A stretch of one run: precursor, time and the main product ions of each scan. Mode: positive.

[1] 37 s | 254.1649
70.064; 93 | 120.083; 55 | 122.096; 86 | 125.070; 72 | 137.073; 67 | 167.119; 262 | 168.122; 58 | 194.129; 72 | 195.113; 999 | 196.115; 245

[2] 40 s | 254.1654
110.075; 63 | 112.030; 66 | 125.072; 142 | 154.078; 68 | 167.116; 341 | 179.137; 59 | 193.092; 66 | 194.126; 110 | 195.113; 999 | 196.120; 173

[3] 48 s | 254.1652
98.060; 83 | 125.073; 163 | 139.916; 121 | 154.075; 155 | 167.120; 184 | 193.093; 64 | 194.133; 89 | 195.114; 999 | 196.116; 186 | 237.141; 69

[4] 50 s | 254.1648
70.064; 52 | 125.073; 418 | 154.078; 41 | 166.142; 54 | 167.119; 258 | 169.137; 44 | 194.128; 78 | 195.114; 999 | 196.119; 162 | 237.131; 52

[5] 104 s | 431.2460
118.067; 87 | 143.124; 87 | 146.065; 114 | 188.070; 318 | 189.083; 119 | 211.111; 96 | 217.117; 999 | 235.092; 101 | 318.165; 87 | 332.150; 87

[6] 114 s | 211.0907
168.069; 999 | 169.073; 84 | 181.079; 58 | 182.084; 54 | 183.091; 191 | 184.091; 71 | 196.062; 386 | 211.087; 705

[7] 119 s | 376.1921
136.076; 240 | 181.098; 192 | 183.074; 208 | 193.136; 312 | 229.155; 599 | 233.127; 372 | 239.140; 211 | 294.181; 240 | 312.190; 999 | 313.191; 249

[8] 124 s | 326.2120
70.064; 134 | 86.096; 103 | 116.075; 66 | 183.150; 50 | 190.028; 54 | 213.124; 999 | 214.123; 164 | 215.134; 88 | 229.154; 66

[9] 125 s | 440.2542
70.064; 125 | 183.146; 104 | 184.110; 268 | 196.067; 165 | 211.143; 232 | 212.104; 999 | 229.154; 133 | 230.121; 259 | 327.164; 238 | 328.168; 139

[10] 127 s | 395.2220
110.073; 999 | 120.081; 277 | 155.095; 728 | 217.123; 695 | 221.097; 292 | 235.123; 203 | 245.113; 237 | 246.127; 341 | 249.101; 839 | 266.125; 821

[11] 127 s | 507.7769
70.064; 171 | 191.077; 171 | 208.107; 148 | 217.116; 999 | 266.127; 409 | 314.173; 265 | 328.181; 240 | 345.162; 171 | 363.168; 240 | 474.202; 280

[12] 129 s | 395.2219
70.065; 263 | 110.073; 535 | 111.073; 201 | 155.095; 628 | 168.103; 159 | 217.120; 913 | 248.113; 259 | 249.102; 435 | 266.124; 999 | 339.206; 170

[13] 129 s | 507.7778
191.079; 184 | 217.119; 999 | 266.125; 403 | 314.172; 551 | 345.169; 292 | 346.157; 240 | 363.175; 562 | 446.220; 177 | 474.208; 302 | 491.243; 154

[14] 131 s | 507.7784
191.083; 188 | 217.119; 999 | 235.114; 181 | 237.117; 200 | 266.129; 420 | 314.171; 660 | 346.151; 180 | 363.180; 241 | 474.211; 388 | 491.239; 191

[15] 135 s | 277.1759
70.066; 405 | 84.044; 189 | 147.081; 367 | 151.125; 219 | 169.135; 340 | 183.149; 999 | 211.144; 418 | 227.104; 221 | 244.130; 398 | 264.212; 267

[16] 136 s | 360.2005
70.064; 158 | 86.095; 123 | 126.008; 79 | 150.061; 81 | 183.154; 193 | 201.152; 93 | 213.138; 81 | 229.154; 999 | 247.112; 144 | 287.137; 79

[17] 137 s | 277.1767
70.065; 923 | 84.045; 295 | 86.095; 768 | 130.050; 227 | 147.075; 168 | 169.135; 283 | 183.150; 999 | 211.145; 584 | 227.105; 387 | 244.130; 383

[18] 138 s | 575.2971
120.081; 205 | 216.100; 197 | 217.136; 999 | 226.122; 301 | 245.130; 512 | 314.142; 159 | 323.168; 156 | 331.164; 490 | 428.212; 849 | 429.218; 179

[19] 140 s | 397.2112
70.066; 237 | 110.071; 471 | 143.118; 209 | 155.091; 209 | 183.152; 262 | 199.107; 205 | 229.156; 999 | 230.154; 344 | 266.124; 537 | 267.116; 213

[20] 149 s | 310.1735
70.065; 371 | 84.081; 226 | 104.052; 111 | 120.083; 357 | 129.103; 142 | 130.087; 147 | 147.112; 359 | 217.136; 680 | 244.167; 999 | 300.182; 142

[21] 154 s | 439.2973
70.065; 110 | 86.097; 107 | 98.061; 82 | 126.057; 79 | 183.150; 547 | 211.144; 419 | 229.156; 999 | 230.158; 124 | 326.210; 935 | 327.211; 138

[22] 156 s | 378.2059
86.095; 441 | 157.064; 334 | 167.081; 999 | 184.106; 328 | 185.093; 160 | 195.076; 248 | 212.104; 596 | 229.154; 797 | 239.143; 164 | 309.149; 563

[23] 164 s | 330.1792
120.084; 433 | 141.102; 430 | 169.098; 999 | 199.115; 241 | 217.133; 979 | 227.105; 440 | 245.128; 592 | 270.161; 351 | 298.153; 599 | 316.170; 291

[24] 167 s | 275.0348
138.090; 583 | 140.103; 728 | 140.970; 749 | 151.086; 770 | 174.047; 999 | 178.046; 604 | 183.117; 791 | 213.115; 645 | 219.981; 645 | 272.213; 728

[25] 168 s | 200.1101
142.103; 119 | 156.078; 93 | 159.067; 496 | 160.036; 111 | 168.084; 125 | 172.077; 988 | 173.080; 146 | 184.076; 999 | 185.081; 371 | 200.109; 798

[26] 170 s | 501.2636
70.067; 199 | 155.081; 213 | 213.085; 437 | 217.133; 284 | 218.142; 204 | 230.114; 999 | 245.128; 160 | 252.134; 340 | 261.122; 221 | 337.222; 286

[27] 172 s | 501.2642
136.076; 229 | 155.081; 187 | 183.151; 228 | 213.089; 336 | 217.136; 132 | 229.099; 142 | 230.116; 999 | 233.126; 167 | 261.121; 185 | 337.226; 173

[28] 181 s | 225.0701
104.061; 91 | 152.044; 93 | 178.035; 141 | 179.062; 999 | 180.066; 334 | 181.062; 125 | 191.113; 59 | 207.056; 212 | 211.148; 71 | 225.069; 108

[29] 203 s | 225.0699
151.030; 54 | 152.053; 69 | 159.068; 127 | 179.061; 999 | 180.062; 235 | 197.079; 73 | 198.098; 75 | 207.055; 402 | 208.056; 66 | 225.069; 175

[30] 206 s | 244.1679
158.060; 97 | 159.067; 380 | 172.079; 151 | 173.085; 62 | 176.079; 86 | 184.077; 125 | 196.078; 55 | 198.088; 58 | 242.153; 117 | 244.171; 999

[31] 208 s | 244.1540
130.061; 151 | 158.061; 485 | 159.068; 999 | 162.057; 394 | 172.080; 387 | 173.081; 270 | 175.064; 510 | 184.075; 363 | 186.080; 149 | 242.159; 170

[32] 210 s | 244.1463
130.069; 107 | 154.070; 123 | 159.069; 999 | 160.075; 177 | 172.079; 418 | 184.074; 105 | 185.088; 125 | 210.093; 110 | 216.104; 112 | 242.153; 183

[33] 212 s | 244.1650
130.068; 96 | 158.062; 227 | 159.066; 999 | 160.073; 165 | 172.077; 672 | 184.075; 347 | 185.084; 108 | 186.055; 192 | 212.109; 180 | 213.118; 100

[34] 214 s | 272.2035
159.068; 340 | 168.085; 58 | 172.074; 301 | 173.082; 206 | 175.062; 110 | 184.075; 332 | 185.081; 412 | 186.091; 212 | 190.127; 65 | 270.186; 999

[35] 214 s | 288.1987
159.067; 284 | 160.075; 287 | 162.052; 351 | 184.072; 332 | 186.081; 185 | 198.092; 380 | 226.123; 217 | 270.192; 517 | 286.181; 536 | 288.198; 999

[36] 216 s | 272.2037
158.062; 51 | 159.070; 363 | 160.072; 84 | 168.080; 85 | 172.076; 234 | 173.080; 50 | 184.074; 249 | 185.083; 199 | 270.186; 327 | 272.201; 999

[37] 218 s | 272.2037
159.069; 288 | 172.077; 99 | 173.080; 65 | 175.064; 134 | 184.074; 311 | 185.084; 217 | 186.085; 110 | 198.094; 52 | 270.187; 387 | 272.202; 999

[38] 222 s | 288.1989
159.069; 737 | 172.078; 351 | 175.065; 543 | 184.075; 430 | 198.091; 196 | 199.096; 129 | 270.186; 563 | 272.178; 157 | 286.180; 554 | 288.198; 999

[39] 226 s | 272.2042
159.070; 341 | 160.073; 48 | 172.079; 124 | 173.084; 38 | 175.064; 66 | 184.076; 194 | 185.084; 99 | 186.094; 51 | 270.186; 357 | 272.202; 999

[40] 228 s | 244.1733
159.069; 365 | 160.075; 50 | 172.077; 114 | 173.085; 27 | 175.069; 39 | 184.077; 87 | 185.085; 44 | 186.088; 30 | 242.154; 59 | 244.172; 999

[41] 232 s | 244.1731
130.066; 46 | 159.069; 527 | 160.072; 104 | 172.077; 176 | 173.081; 48 | 175.064; 96 | 184.076; 125 | 185.085; 62 | 242.154; 69 | 244.171; 999

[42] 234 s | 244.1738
159.069; 548 | 160.072; 78 | 168.080; 35 | 172.076; 204 | 173.081; 30 | 184.077; 370 | 185.081; 172 | 186.090; 49 | 242.154; 251 | 244.170; 999

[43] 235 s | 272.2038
159.067; 303 | 160.072; 57 | 168.082; 41 | 172.077; 188 | 175.061; 64 | 184.075; 373 | 185.082; 176 | 186.089; 67 | 270.187; 453 | 272.201; 999

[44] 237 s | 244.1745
159.069; 530 | 160.073; 51 | 172.078; 165 | 173.080; 33 | 244.172; 999

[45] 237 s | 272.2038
159.068; 421 | 168.078; 44 | 172.076; 212 | 175.062; 46 | 184.077; 292 | 185.081; 156 | 186.093; 36 | 198.094; 36 | 270.186; 486 | 272.202; 999

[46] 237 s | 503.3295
159.070; 42 | 244.170; 999 | 245.175; 145 | 260.167; 330 | 261.172; 60

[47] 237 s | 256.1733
144.086; 201 | 146.063; 223 | 159.069; 695 | 160.072; 293 | 172.076; 277 | 175.063; 749 | 184.076; 434 | 186.059; 999 | 188.072; 358 | 198.089; 266

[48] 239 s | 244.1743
158.059; 25 | 159.068; 420 | 160.072; 75 | 172.078; 197 | 173.080; 51 | 184.076; 40 | 186.059; 46 | 187.056; 28 | 188.070; 19 | 244.172; 999

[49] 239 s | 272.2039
159.068; 409 | 160.074; 45 | 172.077; 197 | 173.082; 51 | 184.077; 266 | 185.083; 160 | 186.092; 71 | 198.091; 49 | 270.189; 387 | 272.203; 999

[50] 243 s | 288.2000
158.063; 76 | 159.069; 341 | 162.056; 121 | 172.075; 142 | 175.064; 355 | 184.076; 136 | 188.070; 72 | 198.092; 143 | 286.181; 342 | 288.198; 999

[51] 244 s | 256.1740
146.061; 162 | 159.071; 429 | 172.077; 338 | 173.084; 152 | 175.063; 471 | 184.077; 215 | 185.084; 187 | 186.057; 999 | 188.080; 162 | 202.088; 124

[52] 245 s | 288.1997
159.069; 248 | 172.076; 93 | 175.064; 160 | 183.067; 72 | 184.075; 155 | 185.083; 68 | 186.061; 98 | 198.093; 208 | 286.182; 380 | 288.196; 999

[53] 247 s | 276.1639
147.068; 163 | 159.068; 226 | 162.057; 157 | 175.063; 770 | 176.064; 200 | 186.091; 162 | 188.071; 186 | 273.204; 133 | 274.182; 999 | 276.165; 202

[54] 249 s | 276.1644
159.068; 405 | 160.071; 124 | 162.053; 88 | 175.062; 891 | 176.066; 148 | 186.086; 175 | 188.070; 133 | 202.085; 163 | 274.181; 999 | 276.164; 136

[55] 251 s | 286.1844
158.061; 207 | 159.067; 999 | 162.055; 306 | 172.077; 436 | 175.064; 501 | 176.071; 333 | 184.076; 712 | 185.084; 205 | 188.067; 189 | 198.092; 746

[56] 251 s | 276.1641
146.059; 66 | 159.068; 177 | 175.064; 640 | 176.067; 117 | 186.092; 65 | 188.070; 166 | 202.084; 77 | 273.199; 107 | 274.182; 999 | 276.162; 75

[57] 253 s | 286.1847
158.062; 208 | 159.068; 613 | 172.078; 238 | 175.063; 391 | 183.069; 153 | 184.076; 462 | 186.062; 170 | 188.072; 166 | 198.093; 516 | 286.183; 999

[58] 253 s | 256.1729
146.061; 207 | 159.072; 648 | 168.082; 104 | 172.080; 270 | 175.064; 771 | 184.076; 999 | 185.085; 308 | 186.061; 340 | 188.071; 102 | 256.172; 668

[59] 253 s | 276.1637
147.069; 92 | 159.070; 233 | 172.078; 95 | 175.063; 710 | 176.069; 207 | 188.074; 183 | 202.086; 161 | 273.204; 123 | 274.183; 999 | 276.161; 135

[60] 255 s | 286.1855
158.060; 318 | 159.068; 916 | 162.056; 219 | 172.077; 463 | 174.054; 225 | 175.062; 335 | 183.068; 308 | 184.075; 922 | 188.070; 289 | 198.091; 999

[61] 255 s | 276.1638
146.061; 97 | 147.068; 147 | 159.068; 241 | 175.063; 913 | 176.066; 156 | 188.071; 263 | 202.085; 190 | 273.202; 95 | 274.181; 999 | 276.161; 366

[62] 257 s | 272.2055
159.069; 423 | 160.073; 42 | 172.077; 225 | 173.082; 36 | 184.077; 314 | 185.083; 143 | 186.089; 72 | 198.090; 43 | 270.187; 458 | 272.202; 999

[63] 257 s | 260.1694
146.060; 162 | 147.067; 176 | 175.063; 999 | 176.065; 137 | 186.055; 407 | 187.062; 79 | 188.070; 177 | 189.080; 86 | 202.084; 40 | 258.153; 292

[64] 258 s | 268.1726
159.069; 355 | 168.082; 115 | 172.077; 173 | 184.077; 999 | 185.084; 382 | 186.091; 125 | 198.093; 153

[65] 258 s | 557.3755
159.064; 119 | 256.177; 76 | 270.187; 999 | 271.183; 188 | 272.200; 775 | 286.179; 850 | 287.183; 252 | 288.194; 211 | 299.216; 97 | 427.925; 95

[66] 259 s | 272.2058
159.070; 413 | 160.073; 46 | 172.078; 204 | 173.082; 44 | 175.065; 35 | 184.077; 331 | 185.083; 147 | 186.090; 72 | 270.187; 465 | 272.203; 999

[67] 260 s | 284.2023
158.061; 249 | 159.068; 446 | 172.076; 282 | 175.066; 212 | 183.069; 228 | 184.076; 530 | 185.082; 223 | 198.092; 999 | 212.111; 235 | 284.202; 382

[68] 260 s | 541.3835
270.187; 999 | 271.191; 245 | 272.201; 719 | 273.204; 123 | 286.173; 68

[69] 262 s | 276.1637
159.072; 85 | 160.072; 190 | 161.075; 85 | 173.081; 72 | 175.063; 548 | 176.066; 133 | 188.073; 141 | 273.208; 695 | 274.189; 999 | 276.167; 85

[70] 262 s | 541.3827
270.187; 999 | 271.190; 152 | 272.204; 841 | 273.202; 169

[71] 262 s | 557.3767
172.102; 53 | 270.187; 999 | 271.193; 157 | 272.204; 827 | 273.203; 250 | 274.187; 45 | 286.185; 439 | 287.184; 159 | 288.197; 653 | 302.280; 48

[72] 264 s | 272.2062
159.069; 390 | 160.072; 46 | 168.082; 27 | 172.077; 201 | 173.083; 43 | 184.077; 231 | 185.083; 121 | 186.089; 47 | 270.187; 359 | 272.203; 999

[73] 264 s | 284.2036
146.060; 207 | 158.059; 334 | 159.069; 666 | 172.077; 370 | 175.064; 289 | 183.067; 382 | 184.077; 820 | 185.081; 334 | 186.058; 401 | 198.091; 999

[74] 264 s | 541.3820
270.186; 999 | 271.185; 230 | 272.200; 920 | 273.204; 64

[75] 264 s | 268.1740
159.068; 373 | 168.082; 118 | 172.076; 231 | 184.077; 999 | 185.084; 395 | 186.089; 100 | 198.089; 89

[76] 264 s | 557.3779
185.079; 41 | 270.186; 999 | 271.190; 129 | 272.200; 908 | 273.205; 123 | 284.199; 40 | 286.179; 640 | 287.184; 114 | 288.196; 849 | 289.201; 185

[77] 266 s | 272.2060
159.069; 434 | 160.072; 53 | 172.077; 203 | 173.081; 55 | 175.064; 30 | 184.077; 271 | 185.083; 122 | 186.090; 46 | 270.188; 493 | 272.202; 999

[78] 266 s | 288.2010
158.060; 85 | 159.069; 421 | 162.056; 112 | 172.077; 136 | 175.062; 99 | 184.076; 165 | 186.089; 112 | 198.092; 202 | 286.181; 326 | 288.197; 999

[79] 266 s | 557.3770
198.089; 42 | 270.184; 845 | 271.187; 167 | 272.201; 999 | 273.197; 95 | 284.203; 55 | 286.181; 740 | 287.185; 65 | 288.196; 487 | 289.200; 82

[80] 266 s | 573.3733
159.070; 60 | 160.076; 40 | 199.091; 65 | 272.207; 50 | 286.180; 999 | 287.186; 216 | 288.195; 922 | 289.198; 98 | 298.218; 63 | 468.769; 47

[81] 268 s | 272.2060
159.071; 396 | 160.073; 46 | 172.078; 203 | 173.082; 45 | 175.065; 57 | 184.078; 273 | 185.083; 149 | 186.090; 53 | 270.188; 394 | 272.204; 999

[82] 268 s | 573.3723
173.072; 41 | 284.202; 78 | 286.182; 999 | 287.183; 161 | 288.199; 558 | 298.211; 52 | 300.192; 64

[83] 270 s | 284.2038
158.061; 233 | 159.068; 790 | 160.077; 171 | 172.075; 398 | 175.063; 359 | 183.068; 156 | 184.077; 712 | 186.064; 259 | 198.091; 999 | 284.201; 724

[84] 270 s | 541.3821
270.187; 999 | 271.191; 124 | 272.202; 619 | 273.208; 53

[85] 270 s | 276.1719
146.063; 56 | 147.067; 54 | 159.067; 93 | 160.073; 104 | 173.084; 58 | 175.065; 500 | 176.066; 52 | 188.072; 93 | 273.206; 286 | 274.188; 999

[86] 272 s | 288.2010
158.060; 27 | 159.068; 217 | 162.055; 47 | 172.076; 61 | 175.064; 159 | 176.069; 37 | 186.088; 75 | 188.072; 36 | 286.182; 64 | 288.197; 999

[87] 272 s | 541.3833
270.187; 595 | 271.190; 77 | 272.203; 999 | 273.204; 118

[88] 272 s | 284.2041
146.063; 232 | 159.069; 921 | 172.079; 314 | 175.063; 424 | 184.074; 298 | 186.059; 453 | 188.073; 211 | 198.093; 458 | 200.102; 242 | 284.201; 999

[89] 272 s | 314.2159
158.058; 328 | 159.067; 999 | 160.077; 356 | 172.077; 853 | 176.069; 413 | 183.068; 347 | 184.076; 553 | 188.069; 220 | 196.073; 211 | 296.192; 291

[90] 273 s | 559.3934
270.187; 345 | 271.188; 42 | 272.200; 999 | 273.205; 236 | 288.197; 328 | 289.197; 82

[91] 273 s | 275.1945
159.068; 228 | 160.072; 143 | 172.077; 110 | 173.080; 99 | 272.202; 510 | 273.205; 999

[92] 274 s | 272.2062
159.069; 366 | 160.073; 31 | 172.077; 191 | 173.082; 41 | 184.076; 74 | 185.084; 31 | 186.087; 22 | 270.187; 89 | 272.203; 999

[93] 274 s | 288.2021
158.060; 41 | 159.069; 328 | 160.072; 31 | 162.056; 80 | 172.077; 112 | 175.064; 104 | 186.090; 78 | 270.186; 25 | 286.185; 35 | 288.199; 999

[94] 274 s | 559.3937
159.070; 52 | 270.186; 408 | 271.190; 95 | 272.202; 999 | 273.202; 148 | 286.172; 41 | 288.194; 936 | 289.195; 106 | 520.756; 45

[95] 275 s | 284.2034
146.058; 156 | 159.067; 465 | 172.077; 391 | 174.058; 281 | 175.062; 725 | 184.077; 363 | 185.083; 243 | 186.059; 999 | 188.069; 334 | 284.201; 568

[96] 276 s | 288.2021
158.061; 101 | 159.069; 999 | 160.071; 88 | 162.055; 167 | 172.077; 250 | 175.064; 392 | 186.090; 224 | 188.071; 81 | 270.187; 60 | 286.183; 91

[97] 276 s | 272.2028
146.061; 48 | 159.070; 273 | 168.084; 50 | 172.076; 186 | 175.062; 99 | 184.076; 228 | 185.085; 97 | 186.059; 128 | 270.186; 305 | 272.199; 999

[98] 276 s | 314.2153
146.060; 129 | 158.061; 277 | 159.068; 578 | 172.075; 390 | 175.064; 181 | 176.065; 115 | 184.074; 329 | 199.099; 120 | 216.102; 165 | 314.213; 999

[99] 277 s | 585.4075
272.192; 42 | 288.194; 487 | 289.190; 65 | 296.200; 156 | 297.207; 51 | 298.217; 999 | 299.219; 286

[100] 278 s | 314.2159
158.060; 144 | 159.068; 445 | 160.074; 101 | 162.057; 123 | 172.077; 427 | 175.061; 88 | 184.076; 227 | 198.091; 135 | 216.104; 87 | 314.212; 999

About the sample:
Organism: Pseudomonas aeruginosa
Mass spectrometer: microTOF LC
Sample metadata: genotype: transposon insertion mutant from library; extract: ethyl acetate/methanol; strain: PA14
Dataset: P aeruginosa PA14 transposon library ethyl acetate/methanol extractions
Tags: proteomics
Accession: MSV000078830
